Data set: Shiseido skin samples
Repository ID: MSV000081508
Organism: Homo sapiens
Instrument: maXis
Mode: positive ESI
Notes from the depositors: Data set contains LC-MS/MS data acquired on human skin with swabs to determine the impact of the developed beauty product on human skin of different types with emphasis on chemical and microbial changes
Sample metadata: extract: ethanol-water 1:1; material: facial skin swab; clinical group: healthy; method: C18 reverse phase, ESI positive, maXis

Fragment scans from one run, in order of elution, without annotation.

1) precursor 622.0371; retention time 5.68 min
main peaks [>15%] | 297.8360	327.3009	331.9630	339.2849	339.3929	356.3371	368.8814	369.1512	374.8352	448.9594	472.9065	476.0077	486.7981	488.8087	506.3998	517.8187	530.7902	546.2830	558.7731	605.0300	605.8400	606.0059

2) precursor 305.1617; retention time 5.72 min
main peaks [>15%] | 179.1088	253.9161	269.9220	286.2296	295.9041

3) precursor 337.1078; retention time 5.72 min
main peaks [>15%] | 253.8717	282.8469	305.9352	307.9012	329.8917	334.9846	337.1035
other peaks [<15%] | 243.8604

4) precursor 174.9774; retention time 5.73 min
main peaks [>15%] | 87.0454	157.9606	159.1018

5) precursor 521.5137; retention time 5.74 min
main peaks [>15%] | 498.4914	507.5012	508.5018	516.4967
other peaks [<15%] | 301.9688	376.3842	386.7791	394.8002	433.9168	437.8500	442.2053	470.5312	472.9507	483.7819	486.8041	498.6703	500.5117	508.0058	509.9947	511.9933	513.8035	519.4110

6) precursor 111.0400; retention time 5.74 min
main peaks [>15%] | 79.0163	88.0249	100.0315	109.0331
other peaks [<15%] | 88.0016

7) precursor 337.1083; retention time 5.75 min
main peaks [>15%] | 131.0725	137.0961	179.0696	272.8358	273.8805	278.8853	308.9143	317.8834	326.9205	335.1682	335.2650
other peaks [<15%] | 137.1639

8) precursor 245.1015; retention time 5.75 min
main peaks [>15%] | 188.8825	194.9434	227.9540	229.0744	245.1023

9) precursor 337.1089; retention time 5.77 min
main peaks [>15%] | 176.8942	302.8759	319.1969	337.1048
other peaks [<15%] | 193.8187	319.9091	327.0381

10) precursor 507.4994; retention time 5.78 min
main peaks [>15%] | 186.9902	204.9981	246.9155	286.8539	352.8599	374.8452	375.2837	391.3463	410.8520	420.3663	432.9261	446.8629	450.4972	451.4852	454.8031	471.7964	479.8239	481.0047	487.8945	497.5356	498.4871	507.5007

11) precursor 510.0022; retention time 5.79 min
main peaks [>15%] | 315.3834	332.8700	395.4771	426.5000	450.8214	451.9691	457.7990	472.7923	494.5172	498.4978	498.9983	499.5182	507.5012
other peaks [<15%] | 202.0951	208.9676	247.9294	280.8713	369.3852	433.9217	498.7112	499.1434	502.8038

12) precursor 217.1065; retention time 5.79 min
main peaks [>15%] | 217.1080
other peaks [<15%] | 108.5342	177.1035	187.6548

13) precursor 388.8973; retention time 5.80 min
main peaks [>15%] | 290.9004	292.9143	310.9094	320.8957	327.1993	334.8587	339.8899	341.2489	352.8722	368.8784	370.8737	387.2307	388.8972
other peaks [<15%] | 274.8903	313.1346	320.8368	336.8619	347.2408	353.7980	369.6712	372.9187

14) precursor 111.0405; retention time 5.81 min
main peaks [>15%] | 74.9306	74.9755	79.0192	87.0056	88.0245	97.0300	99.0090	109.0392

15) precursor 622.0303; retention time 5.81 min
main peaks [>15%] | 622.0245
other peaks [<15%] | 245.0073	250.9730	273.8444	274.9125	293.0289	308.9392	314.8527	345.8272	371.8444	395.9591	401.8513	441.7864	454.3310	464.2971	485.7792	497.3145	497.7524	528.2967	583.7682	597.9637	620.5020

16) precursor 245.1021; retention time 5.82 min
main peaks [>15%] | 124.0809	124.1041	209.1551	226.0238	239.9446	245.1005
other peaks [<15%] | 240.9453

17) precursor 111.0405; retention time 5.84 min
main peaks [>15%] | 74.9754	79.0160	82.0238	87.0055	88.0221	99.0159	106.0411
other peaks [<15%] | 97.0271

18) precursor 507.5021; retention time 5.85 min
main peaks [>15%] | 229.9199	248.9520	262.7905	301.9471	350.9116	360.3604	392.8134	399.3590	410.8044	451.4799	451.5053	454.9154	460.9995	461.2908	480.4753	498.4892	498.5913	498.9947	503.6689	507.5070
other peaks [<15%] | 424.8329	460.8469

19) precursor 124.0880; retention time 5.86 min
main peaks [>15%] | 79.0183	100.0334	124.0878

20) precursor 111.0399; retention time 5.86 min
main peaks [>15%] | 79.0163	87.0018	88.0234	97.0273	99.0152	100.0363	111.0386
other peaks [<15%] | 86.9762

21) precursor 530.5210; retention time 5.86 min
main peaks [>15%] | 175.9783	214.9198	232.0111	233.9810	262.9073	266.0945	306.8671	367.8574	380.3748	402.1667	426.9433	427.8377	436.3287	436.8647	450.3135	470.7210	475.2841	507.4945	507.9877	511.5167	519.0149	528.3785

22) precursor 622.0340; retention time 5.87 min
main peaks [>15%] | 313.0319	324.3432	414.9941	439.2388	446.8515	457.8608	459.8179	559.0094	564.7839	589.1507	622.0262
other peaks [<15%] | 285.9548	345.3748	373.9722	391.8565	395.9647	398.9695	413.9703	489.9096	506.7603	572.7515	598.1522

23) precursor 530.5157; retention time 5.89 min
main peaks [>15%] | 271.0174	287.8317	320.9312	329.2212	338.3252	350.8161	404.4894	425.9958	426.2894	429.7992	459.3266	460.4943	498.4944	498.9813	500.4736	507.5015	508.0139	508.4814	509.9900	511.0179	514.0240	516.4960

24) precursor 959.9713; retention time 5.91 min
main peaks [>15%] | 299.9253	306.8939	522.4462	525.8276	559.7407	565.9785	569.8773	592.1829	659.0106	723.7285	825.9935	869.1188	909.5266	912.6631	917.2734

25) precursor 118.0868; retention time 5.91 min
main peaks [>15%] | 118.0872
other peaks [<15%] | 82.0176

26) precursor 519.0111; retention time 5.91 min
main peaks [>15%] | 217.0290	269.0101	332.7917	333.3183	334.1386	336.9501	391.7753	400.2375	404.4892	406.9618	423.4198	433.9456	459.8361	489.3142	491.3140	498.4983	498.5830	498.9890	507.5064	510.1574	511.6812
other peaks [<15%] | 331.9786

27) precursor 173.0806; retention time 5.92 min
main peaks [>15%] | 131.9386	137.9685	155.9835	156.9634	173.0771

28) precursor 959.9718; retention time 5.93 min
main peaks [>15%] | 959.9602
other peaks [<15%] | 237.1141	310.9062	318.0205	323.8931	360.0376	360.2578	445.8083	584.2735	643.1545	708.6674	765.2003	765.9653	775.5616	822.7902	855.6494	892.9634	920.5853	940.0532	943.9629	951.8141	958.0090

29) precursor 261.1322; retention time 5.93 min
main peaks [>15%] | 261.1337
other peaks [<15%] | 130.0521	184.1031	205.1006	239.9205

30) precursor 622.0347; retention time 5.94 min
main peaks [>15%] | 332.9950	351.8788	351.9583	369.1912	432.7668	437.8447	454.8415	475.9981	488.7992	540.5489	544.8074	599.0535	622.0355
other peaks [<15%] | 277.1494	308.9350	322.8953	335.8241	434.9662	456.8498	483.2798	516.8201	603.7662

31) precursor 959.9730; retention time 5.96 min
main peaks [>15%] | 497.7985	519.3000	724.6812	796.0897	875.3029	949.9917	959.9595
other peaks [<15%] | 297.3305	399.2360	566.7775	646.7469	697.7061	740.6780	753.1501	803.3067	807.6564	866.6163	894.0069	894.5623	904.6236	957.3287	957.9979

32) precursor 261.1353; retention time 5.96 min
main peaks [>15%] | 261.1348
other peaks [<15%] | 184.1005	207.8817	221.1561	236.9467	239.1238	243.0116	244.0325	247.1051

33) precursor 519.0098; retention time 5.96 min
main peaks [>15%] | 275.8483	319.9490	342.9384	375.9711	379.0008	412.8156	471.8519	480.5009	482.4855	498.4884	507.4953	507.9796	509.9689	516.4955
other peaks [<15%] | 152.8907	268.8870	320.0095	337.1000	404.4821	404.7899	455.8426	507.5384

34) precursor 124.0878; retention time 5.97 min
main peaks [>15%] | 124.0412	124.0854
other peaks [<15%] | 123.9506	124.0116

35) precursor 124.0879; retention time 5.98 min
main peaks [>15%] | 123.0542	123.0928	124.0886

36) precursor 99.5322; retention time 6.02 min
main peaks [>15%] | 90.5207	99.5310

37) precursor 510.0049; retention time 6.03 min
main peaks [>15%] | 254.8717	281.1803	299.9364	326.8001	339.9828	342.9185	349.3723	368.8760	373.4290	397.2748	404.8077	428.8549	433.9399	483.0352	489.2721	498.4878	499.0016	501.5191	507.4995	508.0239
other peaks [<15%] | 245.1170	341.9370

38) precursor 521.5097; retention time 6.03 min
main peaks [>15%] | 360.0245	416.8193	449.1788	498.4970	507.5063	510.0008	510.0883
other peaks [<15%] | 153.9865	229.9227	321.9371	391.9412	393.3581	442.5001	444.1492	448.2997	493.8884	498.9884	499.0398	499.1041	508.0028	516.4957	519.4977

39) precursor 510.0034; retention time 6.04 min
main peaks [>15%] | 317.1514	348.9888	395.4857	396.8516	462.8675	472.8080	480.4973	488.1274	489.5135	498.4951	498.9873	499.4825	507.5023
other peaks [<15%] | 111.0670	254.9958	321.9393	330.9555	432.9695	441.9958	442.4970	451.4908	508.4968

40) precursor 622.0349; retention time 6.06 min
main peaks [>15%] | 117.9985	206.0845	245.9088	245.9387	269.9353	309.9646	312.8587	315.1490	331.9731	337.0151	351.3554	382.7615	390.8648	393.9631	420.8289	423.7664	434.9733	524.7424	534.9799	540.0123	557.1569	563.7724

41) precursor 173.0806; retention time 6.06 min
main peaks [>15%] | 131.9303	173.0791

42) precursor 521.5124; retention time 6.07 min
main peaks [>15%] | 175.9845	227.9295	250.9114	257.8819	339.9493	352.9738	370.9847	424.9740	436.4214	452.2437	452.4807	454.9503	498.4940	499.0001	501.4589	507.5002	508.0062	508.5001	508.9815	516.5146	518.5135	519.5030

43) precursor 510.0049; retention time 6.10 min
main peaks [>15%] | 204.9994	322.8897	326.9262	330.9801	358.3337	381.8468	385.0697	395.4810	498.4884	507.4966	508.0045	508.4953
other peaks [<15%] | 115.9579	237.9666	248.0090	321.9381	328.8455	410.7989	427.3337	449.8105	451.4798	498.6689

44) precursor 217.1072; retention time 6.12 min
main peaks [>15%] | 193.9530	217.1072
other peaks [<15%] | 90.9750	176.0958

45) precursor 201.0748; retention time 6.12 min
main peaks [>15%] | 201.0746
other peaks [<15%] | 84.9371	140.9921

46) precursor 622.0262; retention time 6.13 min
main peaks [>15%] | 271.9787	274.9295	290.9243	352.9572	396.3835	406.9350	408.8695	468.8106	486.7912	500.7328	582.2549	586.2676	596.0994	622.0283
other peaks [<15%] | 247.0325	303.8664	324.3119	375.8369	421.3231	464.8688	478.3174	583.9692

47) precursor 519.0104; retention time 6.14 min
main peaks [>15%] | 95.0143	247.9280	306.8720	319.8456	330.9771	362.9206	387.1624	395.4765	395.8377	398.8698	413.9427	446.8189	460.4949	484.0138	498.4961	498.5955	498.6643	498.9944	507.4965	507.9944	509.9890	516.5005

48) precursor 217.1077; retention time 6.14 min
main peaks [>15%] | 217.1055
other peaks [<15%] | 205.9449

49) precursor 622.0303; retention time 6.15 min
main peaks [>15%] | 309.3636	341.8580	391.3458	404.9998	428.8400	437.3056	438.8466	460.8216	485.7917	505.3299	557.7853	578.7512	622.0284
other peaks [<15%] | 204.9805	231.9826	353.9538	373.8557	393.9303	501.2844	573.7687	579.7593	604.9792

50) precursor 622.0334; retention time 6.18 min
main peaks [>15%] | 382.2538	451.8322	469.4465	485.3078	492.8761	540.0092	622.0270
other peaks [<15%] | 256.8904	274.9384	388.9453	401.8110	428.8717	431.8747	437.8808	456.9970	458.8340	489.3055	505.2243	524.7894	535.7500	570.9896	588.0276

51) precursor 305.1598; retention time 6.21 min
main peaks [>15%] | 281.9158	303.1891	305.1602
other peaks [<15%] | 158.8611	204.0964	286.9034	303.1424

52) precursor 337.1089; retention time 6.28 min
main peaks [>15%] | 246.9109	326.9300	337.1071
other peaks [<15%] | 252.9190	275.1954	280.8192	293.1526	308.1385	317.1825	330.9290

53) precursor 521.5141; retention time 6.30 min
main peaks [>15%] | 498.4872	507.5015	509.4948
other peaks [<15%] | 215.9707	227.9272	236.9685	241.0788	323.8393	340.8936	374.2983	376.9705	395.8432	404.4919	410.9993	448.7749	451.5085	453.9600	467.3445	474.8796	498.5779	505.8230	519.0253

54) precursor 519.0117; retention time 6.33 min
main peaks [>15%] | 256.9592	319.9363	338.8822	349.9162	365.0068	408.8615	429.3808	433.4790	451.9930	453.9305	482.0213	491.0718	498.4890	507.5014	507.9962	516.4868
other peaks [<15%] | 313.8774	341.9398	402.8488	492.3612	510.0067	511.0130

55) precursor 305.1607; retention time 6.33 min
main peaks [>15%] | 305.1570
other peaks [<15%] | 225.1879	229.0946	285.2814	294.9320	303.1132

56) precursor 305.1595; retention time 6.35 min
main peaks [>15%] | 305.1571
other peaks [<15%] | 209.9671	234.9487	239.1112	271.8850	285.0652

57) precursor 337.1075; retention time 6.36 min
main peaks [>15%] | 223.1296	263.8830	266.8729	299.8990	314.1360	326.9081	337.1050

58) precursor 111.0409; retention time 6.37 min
main peaks [>15%] | 87.0043	88.0225	91.0179	91.0306	93.0461	94.0126	97.0279
other peaks [<15%] | 100.8636

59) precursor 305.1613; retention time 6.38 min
main peaks [>15%] | 293.9438	305.1615
other peaks [<15%] | 211.2106	243.9907	276.8839	286.9065	291.0588	303.1297	303.1982

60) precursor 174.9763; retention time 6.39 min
main peaks [>15%] | 127.1498	156.0303	157.9580	158.0747	160.0499
